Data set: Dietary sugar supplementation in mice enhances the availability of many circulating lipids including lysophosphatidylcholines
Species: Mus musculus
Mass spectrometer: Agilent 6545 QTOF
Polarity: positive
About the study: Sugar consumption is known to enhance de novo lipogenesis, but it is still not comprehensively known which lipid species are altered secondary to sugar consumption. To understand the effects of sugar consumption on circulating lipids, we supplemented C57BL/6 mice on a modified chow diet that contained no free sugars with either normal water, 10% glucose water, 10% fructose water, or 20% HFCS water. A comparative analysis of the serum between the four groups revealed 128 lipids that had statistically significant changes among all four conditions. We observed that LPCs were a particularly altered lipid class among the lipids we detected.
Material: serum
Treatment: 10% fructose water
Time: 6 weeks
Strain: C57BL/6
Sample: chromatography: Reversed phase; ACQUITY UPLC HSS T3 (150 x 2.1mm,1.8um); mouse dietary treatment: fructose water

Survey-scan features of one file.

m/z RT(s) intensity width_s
700.6 601 5.9e2 5
813.6 601 3.8e2 5
214.9 601 3.2e2 4
792.7 602 5.3e2 8
748.8 604 5.3e2 6
660.5 605 4.6e2 25
660.0 605 3.2e2 8
638.0 606 3.3e2 6
791.6 607 4.4e2 7
716.4 608 3.3e2 21
656.5 609 7.1e2 6
563.6 609 6.5e2 15
681.5 609 4.2e2 27
571.4 609 3.8e2 6
431.3 609 1.3e3 4
430.4 610 8.9e2 12
453.3 610 6.6e2 3
409.3 610 1.1e3 4
262.3 610 4.1e2 5
458.4 611 7.7e2 7
610.8 611 6.3e2 10
265.3 611 5.6e2 12
769.5 612 6.6e2 8
770.0 612 6.3e2 4
228.2 612 5.5e2 11
770.8 613 1.0e3 16
968.8 613 7.2e2 11
412.9 613 5.5e2 18
434.8 613 5.1e2 54
1144.7 613 4.6e2 11
726.8 613 4.5e2 9
279.2 613 4.4e2 5
484.4 613 4.4e2 17
266.2 613 3.9e2 4
594.8 613 2.1e3 9
748.8 613 9.5e2 8
792.8 613 8.5e2 13
924.8 613 7.2e2 6
236.9 613 5.8e2 11
456.8 613 5.1e2 11
